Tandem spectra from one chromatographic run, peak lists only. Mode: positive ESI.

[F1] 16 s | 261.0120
Mass | Height
:-: | :-:
80.9491 | 50.0
82.9469 | 10.3
203.0546 | 100.0
221.0656 | 5.0

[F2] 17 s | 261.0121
Mass | Height
:-: | :-:
80.9489 | 100.0
82.9462 | 18.3
98.9885 | 3.6
101.0609 | 3.5
132.0632 | 3.0
133.1015 | 3.3
163.0532 | 3.3
165.0150 | 4.5
184.0729 | 3.4
203.0542 | 63.1
225.1658 | 4.4

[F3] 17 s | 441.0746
Mass | Height
:-: | :-:
80.9492 | 100.0
82.9462 | 38.3
96.9237 | 3.6
203.0573 | 4.5
225.0379 | 9.5
261.0120 | 55.9
263.0101 | 16.0

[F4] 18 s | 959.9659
Mass | Height
:-: | :-:
147.1129 | 17.4
155.0777 | 14.4
159.0282 | 49.0
161.1294 | 12.1
175.0144 | 12.4
175.1261 | 24.8
177.1274 | 12.1
200.0291 | 15.4
203.0559 | 62.4
219.0287 | 33.9
221.0607 | 14.8
236.0780 | 13.4
291.9470 | 13.4
302.9516 | 18.5
359.8418 | 18.1
383.1146 | 22.5
394.8720 | 14.4
421.0230 | 15.1
452.8525 | 14.4
471.9838 | 18.1
566.5843 | 12.4
569.1355 | 18.5
752.9892 | 15.4
771.8729 | 14.8
842.7913 | 12.4
922.0255 | 15.1
957.9914 | 56.1
959.9709 | 100.0

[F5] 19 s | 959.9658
Mass | Height
:-: | :-:
169.0607 | 13.6
175.0018 | 11.3
178.0244 | 14.0
196.8797 | 14.3
201.9360 | 10.6
203.0540 | 44.9
203.9381 | 12.8
207.0490 | 11.3
219.0276 | 31.7
220.0264 | 11.3
221.0264 | 16.6
252.9253 | 11.3
324.8883 | 14.0
339.0883 | 21.1
383.1121 | 21.5
384.9785 | 11.7
385.1234 | 13.6
447.8296 | 14.0
500.9917 | 12.1
574.7809 | 12.1
589.3602 | 11.7
630.7151 | 12.1
713.9677 | 16.2
808.0139 | 19.6
814.8844 | 17.7
830.9561 | 14.0
957.9956 | 47.6
959.9683 | 100.0

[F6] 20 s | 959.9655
Mass | Height
:-: | :-:
176.1263 | 16.0
185.0773 | 11.3
203.0525 | 24.5
210.9191 | 9.1
219.0260 | 9.4
221.8372 | 9.4
228.9186 | 15.4
282.0602 | 9.7
283.0463 | 9.4
287.9368 | 10.7
290.7640 | 10.7
304.7021 | 12.6
305.0049 | 10.4
383.1234 | 21.7
404.0651 | 10.1
408.9316 | 9.4
412.8825 | 12.0
414.0124 | 12.6
432.7202 | 9.4
488.3866 | 12.6
525.9450 | 9.7
543.9707 | 12.6
564.0477 | 11.6
577.4324 | 9.7
631.4597 | 10.1
778.7867 | 9.7
957.9919 | 29.2
959.9680 | 100.0

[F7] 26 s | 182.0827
Mass | Height
:-: | :-:
91.0553 | 3.2
97.9731 | 4.1
119.0511 | 22.8
123.0459 | 33.6
123.0843 | 3.0
136.0765 | 100.0
137.0807 | 9.6
141.9595 | 6.7
147.0456 | 11.8
159.9742 | 4.0
165.0554 | 73.2
166.0599 | 3.2
182.0824 | 44.4

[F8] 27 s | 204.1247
Mass | Height
:-: | :-:
84.0860 | 1.0
85.0301 | 29.9
86.0324 | 1.5
113.9659 | 1.1
128.0474 | 1.7
138.9726 | 1.0
144.1042 | 2.2
145.0518 | 10.6
149.0587 | 1.2
181.9576 | 0.9
204.1244 | 100.0

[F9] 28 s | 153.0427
Mass | Height
:-: | :-:
106.0468 | 2.1
110.0371 | 15.6
117.9319 | 2.4
127.0795 | 2.5
129.0221 | 2.8
130.0122 | 2.4
135.9464 | 4.8
136.0137 | 10.8
145.0373 | 2.0
153.0424 | 100.0

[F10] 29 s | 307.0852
Mass | Height
:-: | :-:
76.0386 | 30.6
81.0351 | 10.9
84.0460 | 53.6
121.0168 | 12.3
130.0494 | 100.0
132.1008 | 10.9
140.0214 | 15.8
153.0260 | 13.7
159.0262 | 13.1
162.0249 | 22.1
170.0288 | 19.9
171.0370 | 13.1
173.0988 | 16.9
174.9891 | 10.9
176.1220 | 16.4
177.0324 | 32.0
179.0468 | 12.8
199.9809 | 12.6
219.0013 | 12.3
225.9921 | 24.0
231.0426 | 21.3
233.0627 | 25.4
235.0199 | 21.9
257.0776 | 15.6
267.0650 | 11.5
279.9809 | 11.7
289.9708 | 14.5
305.2466 | 17.5

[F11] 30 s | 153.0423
Mass | Height
:-: | :-:
88.9908 | 1.3
93.0721 | 1.2
97.0993 | 1.0
110.0363 | 5.9
136.0151 | 13.9
138.0360 | 2.1
153.0424 | 100.0

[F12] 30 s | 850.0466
Mass | Height
:-: | :-:
95.1016 | 4.5
169.0325 | 4.6
175.1229 | 16.0
190.1562 | 4.4
211.9445 | 4.6
212.9206 | 5.8
227.9270 | 6.5
236.9576 | 14.0
245.9380 | 4.8
256.9587 | 5.0
289.9374 | 4.4
319.9361 | 8.9
334.9461 | 4.6
344.9341 | 4.8
356.9198 | 5.5
359.9442 | 8.5
433.9362 | 5.0
442.9461 | 5.3
543.9618 | 4.3
552.0103 | 4.6
563.9922 | 5.3
599.9590 | 4.5
667.0873 | 4.6
675.9832 | 9.4
807.6317 | 4.5
808.0002 | 100.0
809.0026 | 23.9
850.0578 | 22.4

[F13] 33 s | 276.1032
Mass | Height
:-: | :-:
115.0059 | 7.4
128.0047 | 6.8
128.9664 | 9.2
129.0142 | 6.8
132.1061 | 7.4
141.0177 | 32.7
142.0186 | 6.6
147.0806 | 7.4
162.9736 | 7.8
185.0608 | 11.8
189.9561 | 7.4
190.9709 | 20.7
191.9632 | 7.2
193.0041 | 20.7
195.0111 | 8.6
200.0865 | 100.0
201.0841 | 11.6
202.0894 | 13.7
206.0620 | 7.6
219.0310 | 6.6
232.9771 | 35.1
233.9641 | 6.6
235.9626 | 10.4
244.0725 | 21.9
245.2497 | 7.6
249.0444 | 9.2
261.0303 | 7.8
276.1013 | 77.3

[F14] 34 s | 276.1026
Mass | Height
:-: | :-:
84.0471 | 6.4
90.9552 | 6.4
112.1121 | 5.8
116.9715 | 9.3
119.0221 | 6.9
125.0218 | 5.7
126.0223 | 6.0
132.1057 | 5.8
134.9774 | 6.6
141.0151 | 19.2
142.0156 | 5.7
144.9600 | 5.2
168.0610 | 6.3
170.9713 | 6.6
175.1117 | 6.0
176.9811 | 9.7
185.0635 | 13.5
190.9733 | 7.8
193.1888 | 5.8
194.9912 | 7.4
200.0869 | 100.0
201.0907 | 22.8
205.0612 | 9.1
232.1094 | 6.0
232.9785 | 16.3
233.1182 | 5.7
244.0755 | 16.3
276.1019 | 64.1

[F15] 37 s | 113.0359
Mass | Height
:-: | :-:
95.0245 | 2.1
113.0356 | 100.0

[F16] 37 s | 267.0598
Mass | Height
:-: | :-:
87.0433 | 10.0
105.0568 | 18.4
126.9597 | 10.9
135.0179 | 8.2
137.0458 | 100.0
137.0936 | 5.1
138.0458 | 6.0
146.0338 | 9.4
162.9987 | 16.3
179.1435 | 11.5
185.0161 | 9.1
191.9483 | 9.7
195.0205 | 13.9
209.0822 | 11.5
209.1299 | 13.3
221.8551 | 8.2
238.9814 | 10.0
239.0454 | 10.9
243.9501 | 7.3
267.0617 | 23.6

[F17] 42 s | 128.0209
Mass | Height
:-: | :-:
80.9953 | 4.3
82.0163 | 4.3
82.9415 | 6.4
83.0130 | 4.8
84.9623 | 7.0
86.9939 | 4.8
87.9448 | 3.3
87.9960 | 5.6
91.0569 | 3.6
96.9393 | 3.1
98.9408 | 5.5
99.0070 | 18.4
99.0418 | 6.7
100.8844 | 4.5
109.0281 | 3.3
110.0087 | 67.8
111.0112 | 2.7
111.0534 | 7.9
114.0453 | 6.4
114.9597 | 5.8
116.0297 | 5.2
118.0351 | 16.6
118.9443 | 5.5
123.0140 | 7.4
128.0220 | 100.0

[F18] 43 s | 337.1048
Mass | Height
:-: | :-:
83.0239 | 7.0
132.9596 | 9.3
133.0233 | 5.8
147.1103 | 11.3
157.9681 | 14.5
175.0769 | 9.9
180.9936 | 10.7
189.0208 | 5.2
200.9809 | 12.5
202.8748 | 10.4
219.8646 | 10.4
223.9511 | 7.0
230.9552 | 9.6
233.0277 | 11.6
233.9796 | 14.2
238.9597 | 11.6
241.9088 | 10.1
277.1378 | 9.9
277.2097 | 7.5
281.8744 | 5.2
286.1196 | 4.3
293.0458 | 8.1
299.0143 | 11.6
307.1228 | 10.4
312.0061 | 7.5
333.2530 | 11.0
335.2027 | 8.7
337.1049 | 100.0

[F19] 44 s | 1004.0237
Mass | Height
:-: | :-:
84.0864 | 11.1
181.0125 | 8.1
269.0928 | 9.3
383.1434 | 7.5
447.1073 | 9.3
455.8629 | 9.6
460.8077 | 14.5
473.1685 | 8.7
499.8548 | 10.5
527.0306 | 7.2
565.8992 | 14.2
565.9534 | 8.7
585.8913 | 13.9
600.7164 | 10.2
622.0316 | 12.0
657.9661 | 8.7
714.7845 | 9.6
717.9590 | 9.6
826.8412 | 10.5
840.9313 | 7.2
841.7668 | 7.5
902.0063 | 11.4
922.0147 | 7.8
926.9371 | 10.2
943.9904 | 100.0
944.9587 | 23.5
945.0233 | 16.3
945.9955 | 7.5

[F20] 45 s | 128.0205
Mass | Height
:-: | :-:
78.9966 | 5.3
80.9974 | 9.5
83.0497 | 4.9
86.9557 | 6.5
87.9955 | 5.9
92.9509 | 4.8
98.9781 | 4.4
100.0238 | 12.3
100.0728 | 5.9
100.9345 | 7.1
102.9733 | 7.5
103.9965 | 5.3
105.0018 | 11.5
108.9891 | 6.3
110.0081 | 31.7
110.9756 | 7.5
128.0204 | 100.0

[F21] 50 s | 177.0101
Mass | Height
:-: | :-:
84.9607 | 62.7
102.9708 | 10.1
105.0045 | 10.7
112.0061 | 24.4
113.0094 | 24.0
116.9878 | 7.1
117.9339 | 17.9
118.0886 | 8.3
128.9520 | 40.4
130.0180 | 25.5
131.0033 | 85.8
132.0078 | 14.8
132.9974 | 7.0
141.9356 | 7.3
141.9628 | 13.5
146.9626 | 16.4
148.0306 | 10.4
149.0146 | 100.0
150.0169 | 11.8
153.9554 | 10.1
154.9479 | 10.7
158.0112 | 8.7
158.9670 | 32.7
159.0155 | 49.9
159.9464 | 21.6
166.9876 | 14.1
167.0244 | 51.7
172.9624 | 6.7

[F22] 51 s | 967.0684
Mass | Height
:-: | :-:
211.9329 | 12.0
227.9396 | 11.2
233.9648 | 10.5
246.9239 | 8.9
383.9543 | 15.9
412.9359 | 15.5
413.9255 | 12.4
452.9517 | 12.4
453.3483 | 15.1
459.4964 | 10.1
493.7294 | 8.1
509.8669 | 11.6
552.9544 | 7.8
565.9852 | 14.0
576.9678 | 16.3
622.0258 | 13.2
639.8128 | 15.1
675.8949 | 14.7
677.0296 | 11.2
686.9356 | 7.8
827.7434 | 8.5
908.0168 | 7.8
921.8284 | 10.9
922.0071 | 100.0
923.0006 | 18.6
923.9756 | 16.3
927.4553 | 12.0
959.7897 | 10.1

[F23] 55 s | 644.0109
Mass | Height
:-: | :-:
196.0616 | 5.4
217.9304 | 8.5
298.8083 | 6.3
317.8130 | 8.9
346.0385 | 3.9
362.8872 | 7.0
406.3102 | 2.8
418.0124 | 6.1
433.8326 | 7.4
446.8402 | 5.0
485.9876 | 5.4
489.4275 | 10.9
502.8603 | 7.2
511.6198 | 2.4
513.6250 | 5.7
514.0851 | 2.6
519.0314 | 4.6
531.9028 | 5.7
546.1527 | 3.7
550.9854 | 7.2
555.4006 | 8.0
570.6711 | 3.5
592.3577 | 5.7
644.0169 | 100.0

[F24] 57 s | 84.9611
Mass | Height
:-: | :-:
84.0485 | 11.5
84.9609 | 100.0

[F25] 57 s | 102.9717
Mass | Height
:-: | :-:
79.0201 | 6.3
84.9614 | 100.0
85.0313 | 5.3
85.9627 | 4.3
86.0618 | 7.0
102.9738 | 10.8

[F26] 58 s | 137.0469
Mass | Height
:-: | :-:
90.9466 | 12.0
94.0415 | 8.0
107.9538 | 5.4
108.9234 | 9.2
125.0249 | 9.2
125.9577 | 3.2
137.0486 | 100.0

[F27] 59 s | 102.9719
Mass | Height
:-: | :-:
84.9618 | 100.0
88.0242 | 10.5
88.9337 | 5.9
97.0335 | 8.2
102.9725 | 9.1

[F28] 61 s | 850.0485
Mass | Height
:-: | :-:
93.0316 | 4.1
172.8766 | 3.3
176.9915 | 4.1
193.0070 | 3.6
196.9963 | 5.0
206.9943 | 3.3
210.9209 | 3.6
228.9049 | 6.3
236.9614 | 6.4
245.9380 | 3.4
246.9247 | 3.5
255.9184 | 4.1
326.0119 | 3.3
358.9310 | 3.7
362.8755 | 4.1
431.9441 | 4.0
434.9442 | 3.8
475.8864 | 5.0
553.9579 | 5.2
563.9654 | 7.4
564.2014 | 4.0
632.3213 | 3.6
655.9655 | 5.6
665.4317 | 3.9
675.9854 | 7.2
807.9991 | 100.0
809.0065 | 13.9
850.0494 | 19.2

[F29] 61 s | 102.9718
Mass | Height
:-: | :-:
75.0277 | 9.0
84.9620 | 100.0
88.0261 | 7.3
102.9719 | 20.2

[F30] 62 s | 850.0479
Mass | Height
:-: | :-:
155.9819 | 7.0
227.9297 | 9.2
229.9244 | 4.1
235.9715 | 5.0
244.0843 | 4.4
299.9218 | 4.1
310.0300 | 4.1
319.9345 | 7.7
442.0046 | 4.5
449.9627 | 4.5
451.9420 | 4.5
452.9593 | 7.2
467.8363 | 5.4
487.3841 | 4.7
497.0792 | 4.7
514.1057 | 5.0
543.9653 | 4.7
556.3842 | 5.4
583.9742 | 6.9
644.0317 | 5.9
675.9863 | 21.8
704.6262 | 4.9
725.3107 | 4.6
787.9654 | 4.5
808.0007 | 100.0
809.0057 | 19.0
810.0038 | 6.9
850.0463 | 6.7

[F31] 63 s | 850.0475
Mass | Height
:-: | :-:
164.9601 | 3.0
227.9252 | 4.3
245.9381 | 9.2
298.0056 | 4.0
315.8550 | 3.4
319.9305 | 7.1
451.9537 | 3.4
539.7956 | 3.0
563.9595 | 3.3
564.7941 | 3.0
592.9143 | 3.5
720.9777 | 3.1
736.8017 | 3.7
807.9996 | 100.0
809.0107 | 16.2
850.0552 | 15.5

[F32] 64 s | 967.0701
Mass | Height
:-: | :-:
137.0487 | 9.3
142.9411 | 12.6
159.0263 | 11.9
228.9139 | 10.4
245.0116 | 13.8
249.9306 | 19.7
250.9131 | 22.7
258.9574 | 15.2
288.9843 | 10.0
312.8406 | 11.9
334.8493 | 11.9
339.9486 | 11.2
397.0118 | 11.9
411.8765 | 9.3
463.7620 | 22.7
506.8429 | 18.2
546.9421 | 10.4
556.0683 | 14.1
574.4529 | 11.9
576.8654 | 14.5
718.8831 | 13.4
724.9047 | 13.4
754.8207 | 11.9
800.8397 | 11.5
841.5905 | 12.3
922.0067 | 100.0
922.0747 | 12.6
923.0128 | 40.9

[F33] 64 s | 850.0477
Mass | Height
:-: | :-:
111.9777 | 3.0
128.0827 | 3.0
165.9435 | 5.7
227.9323 | 3.0
230.9267 | 4.1
245.9388 | 4.0
247.9252 | 3.1
256.9641 | 3.0
259.9477 | 4.2
260.9857 | 4.7
277.9526 | 3.3
299.9286 | 6.5
319.9297 | 5.2
348.8777 | 4.8
431.9475 | 3.5
474.9429 | 3.1
487.5793 | 3.3
544.9869 | 3.3
583.9686 | 4.8
606.3022 | 3.2
639.8865 | 3.2
675.9833 | 10.9
693.9865 | 5.3
700.8761 | 3.8
808.0000 | 100.0
809.0102 | 25.5
850.0426 | 23.1

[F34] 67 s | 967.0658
Mass | Height
:-: | :-:
151.0189 | 17.2
202.0431 | 19.4
265.1922 | 13.4
272.8957 | 16.8
280.8700 | 15.1
296.9300 | 13.8
299.9304 | 16.4
314.8036 | 12.1
394.4224 | 14.7
408.8629 | 11.6
473.3942 | 15.9
476.9355 | 22.0
540.7145 | 11.6
543.9438 | 11.6
563.9754 | 13.8
603.9578 | 14.2
622.0048 | 12.9
644.0199 | 13.4
649.9181 | 16.4
662.3395 | 22.0
677.9856 | 29.7
709.3917 | 10.8
775.8542 | 19.4
789.9868 | 22.0
831.7430 | 12.1
922.0099 | 100.0
922.4699 | 13.8
923.0275 | 18.1

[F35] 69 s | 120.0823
Mass | Height
:-: | :-:
78.9862 | 4.2
83.0114 | 2.5
84.9607 | 4.6
88.9323 | 1.5
93.0748 | 1.7
95.0490 | 1.4
98.0160 | 1.0
99.0225 | 1.8
100.9332 | 1.5
103.0550 | 14.9
104.0619 | 1.5
118.0822 | 2.1
120.0827 | 100.0

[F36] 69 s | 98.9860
Mass | Height
:-: | :-:
80.9925 | 12.1
83.0864 | 7.9
98.9861 | 100.0

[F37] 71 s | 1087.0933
Mass | Height
:-: | :-:
120.0793 | 3.6
165.9452 | 3.6
166.0881 | 8.4
226.9204 | 4.7
247.9326 | 7.0
247.9854 | 4.8
250.9194 | 4.0
314.3303 | 5.5
411.9315 | 3.7
431.9545 | 3.5
531.9989 | 4.3
563.9601 | 4.5
565.9688 | 4.1
595.4860 | 4.1
657.9747 | 8.4
677.9729 | 16.7
678.9667 | 4.1
698.9413 | 5.3
710.9203 | 5.5
790.0004 | 9.6
791.0161 | 4.5
796.8282 | 3.6
841.8406 | 3.9
876.7120 | 4.3
922.0090 | 100.0
923.0116 | 22.7
985.6207 | 4.1
1052.0022 | 3.9

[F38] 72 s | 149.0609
Mass | Height
:-: | :-:
84.9609 | 100.0
89.9404 | 3.2
102.9727 | 16.4
104.9743 | 4.1
105.9651 | 3.4
113.0587 | 3.6
120.0078 | 3.4
120.0810 | 3.2
122.0204 | 4.8
128.0197 | 3.5
130.9662 | 6.2
149.0617 | 21.6

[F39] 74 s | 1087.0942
Mass | Height
:-: | :-:
120.0802 | 11.5
130.9652 | 6.5
166.0892 | 26.1
167.0464 | 7.4
191.0004 | 5.4
247.9404 | 11.9
329.1927 | 5.9
330.9567 | 5.8
432.9220 | 5.2
542.4469 | 8.1
600.7462 | 5.8
634.6127 | 7.9
655.9791 | 5.4
661.2549 | 6.7
675.8103 | 6.8
677.9764 | 20.2
679.0031 | 5.0
684.8578 | 8.6
769.7407 | 5.9
777.7477 | 5.8
870.6238 | 5.8
873.7136 | 5.9
887.9371 | 6.5
895.3456 | 5.0
922.0107 | 100.0
923.0039 | 24.7
923.9874 | 5.9
944.0018 | 11.7

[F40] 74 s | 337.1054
Mass | Height
:-: | :-:
118.9983 | 7.7
135.9444 | 15.8
156.9600 | 10.8
160.0761 | 16.4
175.0261 | 13.6
175.9809 | 8.7
182.8860 | 9.0
199.1193 | 8.4
209.8354 | 10.2
214.0047 | 6.5
218.9913 | 8.1
231.0436 | 13.9
235.9541 | 7.7
248.9577 | 8.4
265.9618 | 9.9
277.0311 | 22.0
277.2369 | 10.5
294.0523 | 7.7
298.3190 | 11.1
300.9197 | 13.0
308.8960 | 11.5
320.9279 | 9.9
326.9377 | 12.4
331.2367 | 9.9
334.8665 | 8.7
335.0523 | 11.8
335.1790 | 14.9
337.1095 | 100.0

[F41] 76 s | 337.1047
Mass | Height
:-: | :-:
84.0462 | 8.8
120.0840 | 8.8
131.0045 | 12.2
133.0471 | 12.2
165.9526 | 18.3
166.0885 | 10.8
192.9881 | 14.9
208.9041 | 8.1
213.0165 | 12.2
231.0457 | 9.8
234.0393 | 12.9
237.9523 | 11.2
239.0190 | 9.5
244.9478 | 16.3
246.9565 | 8.1
247.0429 | 11.5
264.9510 | 8.8
275.8869 | 10.2
280.8885 | 9.8
283.0016 | 10.2
290.0782 | 12.2
293.0194 | 18.0
303.9600 | 15.9
306.9789 | 12.5
307.9197 | 8.5
311.0710 | 12.2
331.2023 | 9.5
337.1093 | 100.0

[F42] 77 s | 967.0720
Mass | Height
:-: | :-:
165.9388 | 9.7
255.8727 | 9.4
296.1079 | 15.3
319.9413 | 7.1
343.9181 | 7.8
365.3214 | 9.1
411.1034 | 17.9
431.3378 | 16.2
433.9324 | 10.1
456.7495 | 8.1
496.7944 | 7.5
540.0024 | 5.8
546.8043 | 6.5
565.9652 | 20.8
595.8195 | 5.2
595.9688 | 7.8
628.3680 | 12.0
648.7137 | 9.1
653.7743 | 12.3
675.9999 | 6.2
677.9719 | 11.7
689.0962 | 3.9
790.9079 | 8.1
800.8737 | 8.4
839.0037 | 7.1
922.0110 | 100.0
922.5769 | 4.9
923.0032 | 13.3

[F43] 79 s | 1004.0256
Mass | Height
:-: | :-:
84.0834 | 7.7
289.8472 | 6.8
306.8664 | 4.9
414.8835 | 4.3
472.2209 | 8.1
563.8562 | 5.3
585.7890 | 7.3
588.9717 | 8.3
608.8504 | 4.7
622.9009 | 7.9
626.8690 | 11.9
633.0918 | 4.3
633.2606 | 7.0
672.8104 | 5.8
673.1201 | 6.8
684.8440 | 8.5
685.8088 | 4.3
702.8282 | 6.2
733.9499 | 6.2
769.4632 | 5.8
894.7733 | 3.6
921.9954 | 4.9
943.9928 | 100.0
944.9923 | 28.8
945.9932 | 4.0
946.9270 | 5.8

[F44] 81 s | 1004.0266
Mass | Height
:-: | :-:
80.9470 | 8.2
83.0226 | 8.5
129.0541 | 9.3
173.0748 | 9.3
241.9148 | 12.7
276.8824 | 6.2
318.2939 | 14.1
325.9271 | 9.0
355.9193 | 9.6
370.8851 | 14.6
385.8408 | 6.8
458.7476 | 10.1
568.8926 | 6.5
622.0468 | 6.2
647.7191 | 8.5
677.9963 | 6.2
680.8221 | 10.1
733.3546 | 7.0
752.2426 | 9.6
791.0005 | 12.7
809.5912 | 8.5
810.9726 | 7.3
925.0286 | 11.5
943.2203 | 6.2
943.9978 | 100.0
944.3449 | 13.8
944.9859 | 58.3
945.9629 | 6.2

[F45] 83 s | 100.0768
Mass | Height
:-: | :-:
79.0196 | 11.3
80.9705 | 3.2
88.0257 | 12.1
100.0771 | 100.0

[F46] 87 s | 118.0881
Mass | Height
:-: | :-:
99.0834 | 5.2
106.0088 | 5.0
118.0868 | 100.0

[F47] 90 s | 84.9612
Mass | Height
:-: | :-:
84.9613 | 100.0

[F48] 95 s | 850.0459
Mass | Height
:-: | :-:
115.0391 | 12.1
166.9579 | 9.1
185.9511 | 4.1
209.0813 | 4.7
218.9602 | 4.1
221.9557 | 7.3
227.9246 | 7.3
236.9618 | 4.3
254.9723 | 7.2
260.9454 | 4.3
307.0655 | 4.7
317.9385 | 5.2
340.9306 | 6.4
343.9006 | 5.9
359.3759 | 6.7
492.2321 | 4.5
543.9194 | 4.5
543.9733 | 5.6
563.9579 | 5.5
600.8707 | 6.3
656.8236 | 4.3
676.9733 | 4.2
755.8304 | 5.2
807.9983 | 100.0
808.0786 | 5.1
808.9998 | 28.0
809.9933 | 4.2
850.0477 | 17.8

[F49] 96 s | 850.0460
Mass | Height
:-: | :-:
115.0378 | 4.8
147.9528 | 3.6
236.9582 | 5.3
243.9434 | 4.3
246.9289 | 3.2
259.9562 | 3.0
319.9381 | 4.4
364.0581 | 3.3
460.0121 | 3.1
523.9516 | 5.4
600.7952 | 3.2
649.9451 | 3.1
651.9531 | 3.3
675.9746 | 4.0
685.4263 | 3.1
692.7852 | 4.7
808.0012 | 100.0
809.0048 | 15.0
810.0152 | 4.7

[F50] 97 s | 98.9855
Mass | Height
:-: | :-:
80.9851 | 7.6
98.9862 | 100.0

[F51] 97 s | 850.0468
Mass | Height
:-: | :-:
182.9722 | 3.2
212.9190 | 4.9
236.9608 | 6.8
245.9377 | 4.7
246.9239 | 4.3
301.1488 | 3.1
317.9433 | 4.1
319.9289 | 4.0
320.9175 | 3.3
338.9694 | 3.5
395.8361 | 3.5
480.9886 | 3.7
483.9940 | 3.4
563.9673 | 6.4
583.9944 | 4.3
597.4242 | 3.4
655.9709 | 4.3
657.0317 | 5.2
675.9803 | 4.2
807.9024 | 4.8
807.9987 | 100.0
809.0017 | 14.9
809.9929 | 5.2
850.0512 | 19.5

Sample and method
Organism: Mus musculus
MS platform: maXis 4G
Preparation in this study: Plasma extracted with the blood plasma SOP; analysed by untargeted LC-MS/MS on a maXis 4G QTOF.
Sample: group: germ-free mouse
Study: Nobel twin study blood plasma
